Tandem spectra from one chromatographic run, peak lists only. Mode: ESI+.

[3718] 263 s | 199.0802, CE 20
42.033	108
43.028	518
45.026	207
46.487	37
51.022	240
54.108	37
55.649	37
56.036	54
57.044	162
59.855	37
71.067	191
91.059	191
111.041	348
139.035	315
156.047	199
156.062	999
157.066	402
171.087	589

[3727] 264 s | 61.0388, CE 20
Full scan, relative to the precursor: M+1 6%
44.087	999
44.460	999
46.100	999
48.602	999
54.011	999
54.052	999

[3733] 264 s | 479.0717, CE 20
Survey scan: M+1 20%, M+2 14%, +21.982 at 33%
84.042	404
98.945	60
121.066	384
136.075	609
148.074	238
151.071	205
165.054	284
174.085	60
182.079	999
185.999	60
188.039	251
189.241	132
201.017	311
218.045	661
219.051	112
219.105	79
221.089	748
239.075	318
253.998	351
284.016	364
357.092	218
379.051	344

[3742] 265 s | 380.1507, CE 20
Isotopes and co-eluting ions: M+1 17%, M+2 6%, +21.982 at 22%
85.062	147
86.057	204
98.060	201
119.046	166
119.056	166
130.062	382
131.066	150
136.072	544
147.042	382
165.050	482
171.082	448
175.083	162
182.080	999
183.093	189
187.994	174
203.079	181
218.043	158
221.065	150
266.032	135
337.043	181
350.121	162
367.051	162

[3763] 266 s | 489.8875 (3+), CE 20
71.013	479
107.048	468
109.027	520
127.038	500
151.038	697
175.085	375
185.093	468
216.030	385
222.108	375
258.177	562
283.136	677
292.094	448
311.289	354
353.166	437
371.174	999
371.194	375
374.113	500
410.728	437
456.210	437
482.246	448
548.751	437
572.277	489

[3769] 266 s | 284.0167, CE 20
41.040	487
45.033	966
51.022	374
57.056	463
57.070	650
68.049	325
70.065	690
74.698	227
121.063	341
125.023	479
129.066	227
130.048	406
135.028	658
137.064	544
152.054	569
156.057	309
156.074	325
162.998	211
164.981	292
187.031	471
204.061	999
265.141	276

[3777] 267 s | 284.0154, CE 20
42.033	320
45.033	968
55.054	308
56.061	377
57.068	999
58.065	251
89.060	358
100.073	327
110.034	258
113.016	289
125.023	352
132.005	207
135.032	207
136.112	408
152.056	773
152.079	214
156.075	565
168.068	207
183.163	358
204.062	270
222.141	270
265.173	308

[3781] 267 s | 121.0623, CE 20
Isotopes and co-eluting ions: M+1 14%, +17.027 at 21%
51.022	999
53.038	801
91.051	839
93.058	629

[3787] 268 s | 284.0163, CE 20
43.054	173
45.034	999
55.054	266
56.049	243
57.032	177
61.040	196
70.027	191
98.071	238
110.069	173
125.020	210
129.975	247
135.028	182
140.068	392
152.055	892
170.089	182
185.999	266
187.034	425
187.111	224
195.109	201
199.118	229
204.062	784
241.131	215

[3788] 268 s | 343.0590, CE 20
45.032	149
55.054	173
56.050	245
68.074	173
70.064	207
72.081	273
84.082	214
85.063	145
109.049	311
109.059	194
110.058	194
132.010	187
148.037	270
150.089	245
151.083	145
154.002	183
156.991	221
166.085	999
168.101	726
181.070	176
211.140	408
284.014	159

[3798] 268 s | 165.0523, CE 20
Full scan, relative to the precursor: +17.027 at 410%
42.923	300
51.022	999
115.994	300
135.933	300
150.001	300

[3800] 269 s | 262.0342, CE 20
60.080	84
85.027	81
86.030	44
91.053	117
107.047	164
118.064	45
119.047	298
123.042	93
136.074	999
137.079	52
147.043	85
165.053	31
182.078	42
199.005	45
202.997	63
216.030	686
217.034	32

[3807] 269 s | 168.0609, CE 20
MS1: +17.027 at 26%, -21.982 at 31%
43.029	816
43.053	877
44.014	999
66.033	775
71.048	754
95.981	184
122.094	754
162.077	184

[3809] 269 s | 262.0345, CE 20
43.017	64
55.055	39
60.080	46
85.028	123
91.052	103
92.055	30
107.048	51
118.062	40
119.048	274
123.043	87
136.074	999
137.077	69
147.043	50
165.051	83
199.004	41
216.030	772
217.033	36
262.036	39

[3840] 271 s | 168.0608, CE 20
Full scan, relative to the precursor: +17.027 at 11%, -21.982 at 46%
78.056	138
83.943	138
110.082	999

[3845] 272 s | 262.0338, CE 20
43.017	35
53.037	58
55.017	48
57.034	47
60.080	151
65.038	70
73.063	38
85.027	191
86.031	33
91.053	184
95.047	31
106.065	36
107.048	63
119.047	150
123.043	38
136.074	999
137.078	112
147.042	37
165.053	103
199.003	44
202.998	30
216.030	377

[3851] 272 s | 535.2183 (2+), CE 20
43.018	519
72.053	424
73.027	536
85.027	567
115.036	336
116.069	999
130.084	384
143.077	304
227.103	360
233.602	360
286.134	320
302.137	320
317.141	304
444.201	400
445.188	408
454.195	647
454.690	368
461.196	296
535.220	280
745.320	336
746.347	576
747.332	288

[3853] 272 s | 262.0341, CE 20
41.038	87
43.017	40
53.038	147
57.032	89
59.049	136
60.080	200
65.038	104
77.036	39
85.027	257
91.053	396
99.042	45
119.048	212
123.042	102
136.074	999
137.075	41
145.048	46
147.041	136
157.058	44
199.003	76
202.997	75
216.030	849
217.032	53

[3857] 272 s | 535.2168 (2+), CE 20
43.017	427
53.039	427
56.049	388
61.027	562
70.064	601
85.029	456
116.067	456
117.066	456
127.036	786
128.066	534
143.078	524
172.076	524
276.614	504
282.094	630
353.023	427
373.165	999
446.188	718
469.176	514
535.222	941
537.242	417
584.299	398
745.330	699

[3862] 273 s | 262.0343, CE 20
43.017	53
53.038	46
55.054	99
57.033	54
59.049	257
60.080	266
67.056	44
79.053	40
85.028	497
86.031	59
91.054	123
107.047	62
119.048	154
136.074	999
137.078	88
145.045	90
147.042	48
165.051	84
202.999	70
204.121	45
216.029	588
217.033	58

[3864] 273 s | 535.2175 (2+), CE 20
44.050	302
56.048	259
61.026	345
69.032	801
81.032	333
84.042	265
91.038	302
116.070	345
118.031	413
143.077	302
163.057	259
199.054	259
219.066	351
373.167	487
373.654	703
374.667	321
454.193	537
454.697	999
535.215	259
612.247	302
745.319	635
900.399	389

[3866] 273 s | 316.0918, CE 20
53.037	263
55.018	368
56.050	408
56.965	223
57.039	335
84.059	263
97.028	223
100.019	565
111.062	243
134.055	270
140.069	223
142.047	355
151.084	250
157.042	270
161.128	335
185.074	368
198.097	270
203.046	683
213.066	999
238.117	381
242.110	256
280.038	256

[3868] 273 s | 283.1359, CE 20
41.038	475
43.056	323
45.033	999
51.022	378
53.038	256
55.056	366
55.065	432
58.995	286
60.045	299
70.064	566
73.027	560
83.057	299
110.071	835
130.048	347
135.099	280
136.120	378
149.046	566
152.054	652
180.109	353
205.048	299
224.072	299
248.134	268

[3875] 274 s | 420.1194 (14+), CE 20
55.018	755
110.069	478
113.032	478
130.047	999
139.049	606
142.086	808
158.044	595
171.034	553
185.091	584
209.123	542
214.998	670
241.037	648
245.072	797
246.110	500
250.079	584
259.086	478
261.140	468
287.083	478
295.074	478
382.123	617
401.195	468
422.194	531

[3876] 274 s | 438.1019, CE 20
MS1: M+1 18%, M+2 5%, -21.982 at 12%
110.058	210
114.065	999
115.068	165
115.925	243
119.048	217
121.026	191
124.081	168
125.021	116
130.046	180
141.066	232
147.040	142
162.051	127
164.062	150
168.008	277
173.091	236
175.086	150
181.057	123
217.116	281
232.077	131
295.116	138
299.084	146
387.098	273

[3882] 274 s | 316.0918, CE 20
41.038	210
43.054	172
53.037	263
55.017	179
55.053	168
70.066	366
95.047	175
100.020	530
112.039	309
121.064	255
122.022	278
142.044	328
164.017	183
168.058	168
184.092	297
187.018	183
188.046	172
203.048	999
204.052	282
213.067	614
213.122	191
271.164	172

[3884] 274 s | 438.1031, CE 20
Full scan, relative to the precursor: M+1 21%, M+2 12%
56.048	85
59.961	83
111.052	95
114.065	999
120.044	97
123.076	85
130.059	107
136.075	97
145.047	149
149.055	87
153.064	223
158.042	118
163.073	109
183.121	78
205.050	97
244.054	83
244.122	83
288.092	78
338.135	101
340.665	87
367.060	105
438.102	114

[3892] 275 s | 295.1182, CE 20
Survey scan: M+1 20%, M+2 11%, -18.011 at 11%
55.018	476
61.039	439
70.081	467
79.055	560
110.030	467
110.071	532
141.069	570
145.073	775
146.069	607
147.078	476
148.087	999
165.064	448
172.087	812
173.080	504
176.104	458
201.110	794
202.121	467
203.126	691
217.104	775
231.120	504
277.117	486
295.121	850

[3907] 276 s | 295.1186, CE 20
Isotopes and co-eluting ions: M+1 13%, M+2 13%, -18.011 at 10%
41.037	556
44.049	700
54.032	525
55.040	525
56.053	556
58.063	484
65.037	515
70.065	999
81.046	618
107.059	566
123.076	546
145.073	484
162.101	525
173.095	536
174.100	834
187.098	515
188.115	679
194.052	731
203.128	608
204.061	505
215.123	618
235.062	494

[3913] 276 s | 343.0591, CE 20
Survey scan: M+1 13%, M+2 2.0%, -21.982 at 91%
43.016	483
46.028	472
57.032	406
57.052	593
106.028	417
109.051	626
110.021	538
123.053	801
141.021	615
150.052	329
168.029	362
168.062	999
168.099	395
169.097	428
193.058	373
199.058	571
271.010	516
284.017	527
285.274	384
325.099	318
334.011	428
343.055	977

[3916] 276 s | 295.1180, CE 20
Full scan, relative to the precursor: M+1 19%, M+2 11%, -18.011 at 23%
43.018	860
43.041	597
44.050	943
53.038	985
55.040	597
56.053	555
58.054	680
59.060	999
61.038	583
81.045	805
109.062	721
109.076	680
121.076	597
123.077	666
139.077	791
145.073	652
149.091	611
170.116	916
189.111	846
202.130	916
232.091	708
248.106	680

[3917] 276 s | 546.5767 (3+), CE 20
53.037	603
61.026	780
69.033	541
85.026	562
101.073	541
116.070	656
138.052	624
139.086	562
166.095	531
173.089	666
200.081	770
253.140	541
256.170	562
268.101	999
334.511	603
377.120	552
417.254	531
549.269	562
639.805	656
640.285	562
738.338	552
738.839	562

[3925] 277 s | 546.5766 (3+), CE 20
41.038	443
43.018	443
53.038	466
61.029	593
69.034	338
82.062	413
127.039	999
131.088	390
143.077	503
145.045	353
184.108	346
187.055	676
215.047	436
225.086	488
227.118	376
265.083	451
295.069	353
339.118	338
486.262	541
492.894	451
530.771	421
576.311	376

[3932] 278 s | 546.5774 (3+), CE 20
41.038	460
85.025	999
86.095	316
125.092	316
145.047	323
146.099	496
155.077	309
167.079	280
169.078	345
204.061	316
211.057	295
213.074	345
219.129	309
230.096	316
240.033	453
284.088	295
334.084	280
343.057	288
359.080	395
441.315	280
492.555	481
738.336	510

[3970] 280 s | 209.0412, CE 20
41.038	583
43.024	333
43.054	583
51.022	929
58.074	721
70.031	832
73.009	527
76.021	721
81.042	569
94.064	999
96.075	888
105.068	319
120.044	375
125.042	707
135.095	694
149.107	777
167.426	291
196.028	569

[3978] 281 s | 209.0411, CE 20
42.034	999
43.018	376
43.029	730
44.049	516
45.033	419
53.038	730
55.019	430
68.049	601
69.032	817
81.042	655
130.062	537
148.924	150
149.070	376
153.038	473
162.057	419
163.083	365
165.017	129

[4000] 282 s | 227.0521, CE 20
41.019	248
41.040	270
43.018	437
44.049	346
45.034	756
53.037	248
54.035	286
55.017	389
55.054	330
56.049	767
67.053	281
69.025	275
70.063	524
83.011	248
84.080	999
85.028	270
105.044	232
135.090	302
137.056	394
141.039	297
167.037	259
193.131	324

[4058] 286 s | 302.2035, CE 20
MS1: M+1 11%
41.038	328
42.033	269
43.017	204
44.047	152
57.033	266
60.079	132
93.057	134
99.053	168
100.074	139
106.064	232
116.068	243
134.057	132
135.062	134
151.084	263
153.075	209
157.092	139
164.022	134
186.109	201
283.124	305
284.106	170
284.196	155
302.203	999

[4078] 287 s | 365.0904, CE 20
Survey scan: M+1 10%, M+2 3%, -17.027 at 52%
42.033	61
69.067	31
112.049	69
140.041	54
166.021	33
168.026	37
183.049	999

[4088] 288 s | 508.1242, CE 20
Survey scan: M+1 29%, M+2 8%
140.044	82
150.052	230
151.056	30
166.023	50
183.049	999
184.052	63
326.082	336
327.086	40

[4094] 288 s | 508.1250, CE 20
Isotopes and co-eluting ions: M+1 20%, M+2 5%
140.043	102
150.053	320
151.057	34
166.022	44
183.049	999
184.053	73
326.082	381

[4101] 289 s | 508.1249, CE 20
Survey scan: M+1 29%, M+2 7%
140.044	76
150.053	273
151.056	32
166.022	36
183.049	999
184.052	53
326.082	354
327.086	46

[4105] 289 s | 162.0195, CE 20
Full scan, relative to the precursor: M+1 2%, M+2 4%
43.018	999
50.067	117
53.038	389
68.049	584
116.013	610
118.869	117
142.049	350
142.837	272

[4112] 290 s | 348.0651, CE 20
43.018	674
45.033	406
55.054	234
59.074	449
70.027	511
72.080	540
73.010	263
86.094	220
88.039	263
99.026	263
127.036	258
140.043	999
155.030	239
158.042	244
172.072	411
174.145	726
183.050	531
185.053	239
188.110	234
203.065	464
233.110	607
283.074	239

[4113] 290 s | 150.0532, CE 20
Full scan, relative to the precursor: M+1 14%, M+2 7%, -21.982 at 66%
41.037	475
42.936	110
50.015	597
53.002	804
53.038	475
65.036	999
87.997	110
134.083	463
148.018	341

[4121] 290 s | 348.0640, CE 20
43.017	342
57.070	486
58.065	999
70.029	401
85.039	250
98.027	276
103.056	315
145.049	276
169.046	315
172.036	289
172.094	427
174.147	953
183.044	473
199.018	539
199.039	256
218.031	322
230.077	256
232.101	276
236.078	296
266.109	270
289.092	283
328.058	263

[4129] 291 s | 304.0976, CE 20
42.033	83
43.017	128
43.056	54
44.050	80
45.033	106
53.001	60
55.053	107
57.032	65
60.044	123
60.079	83
61.009	83
70.027	142
72.080	86
73.082	54
100.076	79
128.068	999
129.074	63
141.101	62
142.085	63
164.104	63
187.106	84
194.043	63

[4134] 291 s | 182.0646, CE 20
41.039	79
42.034	999
43.021	128
43.029	619
44.012	211
45.032	83
51.022	151
53.037	99
54.033	89
56.048	85
69.045	232
71.020	115
77.037	82
92.049	79
108.070	100
125.021	104
165.040	139
166.023	148
167.042	513
168.024	114
168.044	168
182.066	680

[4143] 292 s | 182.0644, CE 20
42.033	638
43.017	161
43.030	387
44.013	96
53.037	77
54.020	93
68.023	359
69.031	81
69.044	177
84.052	99
85.027	105
121.074	93
122.059	88
125.019	107
137.043	81
140.043	170
140.055	98
154.068	144
158.054	84
165.039	485
167.042	999
182.066	999

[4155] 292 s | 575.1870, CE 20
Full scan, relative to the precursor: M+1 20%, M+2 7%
127.038	49
135.028	92
136.033	31
138.089	31
142.085	32
152.055	999
153.059	127
329.077	44
393.087	32

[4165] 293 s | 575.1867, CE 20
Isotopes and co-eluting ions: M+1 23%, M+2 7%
110.034	42
126.090	55
130.048	49
135.028	390
149.015	34
151.060	39
152.054	999
153.059	104
165.076	31
198.061	31
290.133	33
293.100	32
326.082	40
352.056	37
446.184	39
571.514	33
575.181	63

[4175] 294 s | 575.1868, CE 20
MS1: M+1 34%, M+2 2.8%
116.040	50
122.060	36
123.038	45
130.048	34
135.026	92
141.035	34
152.055	999
153.058	58
215.052	41
244.132	51
271.090	42
292.100	75
304.123	44
329.183	40
338.080	47
346.038	34
361.072	39
469.218	41
503.152	44
542.732	36
556.157	38
575.182	47

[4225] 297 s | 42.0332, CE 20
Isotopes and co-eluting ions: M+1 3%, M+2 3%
42.021	999

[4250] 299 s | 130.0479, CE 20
42.033	378
43.018	391
43.040	171
54.041	145
56.049	999
122.082	84

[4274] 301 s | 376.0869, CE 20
61.040	82
85.081	85
121.074	104
129.101	121
130.083	141
135.052	158
135.065	103
137.045	175
149.113	116
153.052	90
162.074	86
167.055	131
171.085	79
198.122	165
199.107	176
200.109	116
202.084	178
226.114	140
227.100	118
229.129	92
244.047	999
376.088	258

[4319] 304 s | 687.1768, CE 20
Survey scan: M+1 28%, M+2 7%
189.036	999
190.037	35
207.046	34
355.082	425
356.085	91

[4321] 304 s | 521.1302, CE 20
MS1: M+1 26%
106.063	516
121.083	902
126.053	473
137.058	999
138.052	634
139.085	473
166.073	483
167.055	559
181.068	483
184.109	440
188.026	634
188.048	473
188.064	935
189.032	838
214.114	666
229.113	623
248.129	730
291.092	494
298.106	666
324.158	451
350.124	462
375.067	483

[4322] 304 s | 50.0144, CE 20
44.025	12
50.015	999

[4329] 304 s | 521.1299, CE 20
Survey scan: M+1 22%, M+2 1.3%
72.081	452
120.082	313
138.052	513
138.089	287
162.035	330
166.071	999
166.084	591
167.055	643
171.087	304
189.035	547
201.017	330
209.124	304
212.054	591
247.126	573
269.124	443
311.083	321
338.004	295
341.095	313
355.064	513
355.105	591
357.074	278
381.037	330

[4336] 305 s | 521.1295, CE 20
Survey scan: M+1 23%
70.027	612
148.110	418
150.089	652
156.068	612
162.051	479
166.082	652
167.054	469
174.102	387
180.061	734
181.070	999
182.078	357
247.124	398
252.094	367
253.151	367
254.006	438
270.071	418
271.129	377
302.131	438
308.143	510
328.089	428
346.126	408
502.139	479

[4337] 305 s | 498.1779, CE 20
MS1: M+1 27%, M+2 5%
69.032	424
110.030	504
120.080	416
131.992	186
141.052	398
149.044	389
166.073	628
167.054	999
182.087	124
186.091	274
187.025	389
198.872	141
203.116	389
215.081	327
241.028	389
257.150	521
285.139	433
315.214	300
351.103	495
415.231	389
432.948	265
481.073	300

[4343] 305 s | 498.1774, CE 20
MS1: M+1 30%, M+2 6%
110.033	322
124.075	354
127.085	240
128.067	228
130.061	278
137.178	101
166.071	190
167.055	999
170.062	291
181.030	285
182.113	177
193.044	329
225.120	291
272.170	202
275.004	240
281.016	215
303.071	221
320.101	278
343.124	316
380.086	126
381.852	322
391.147	278

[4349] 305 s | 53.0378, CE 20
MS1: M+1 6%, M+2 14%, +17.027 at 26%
53.002	999
53.013	547
53.037	163

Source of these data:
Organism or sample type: Homo sapiens
Acquired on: Bruker TIMS tof MS
Preparation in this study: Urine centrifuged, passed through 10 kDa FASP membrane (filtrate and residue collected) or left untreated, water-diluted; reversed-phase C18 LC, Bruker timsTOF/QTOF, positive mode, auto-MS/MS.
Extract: FASP filtrate
Material: urine
Run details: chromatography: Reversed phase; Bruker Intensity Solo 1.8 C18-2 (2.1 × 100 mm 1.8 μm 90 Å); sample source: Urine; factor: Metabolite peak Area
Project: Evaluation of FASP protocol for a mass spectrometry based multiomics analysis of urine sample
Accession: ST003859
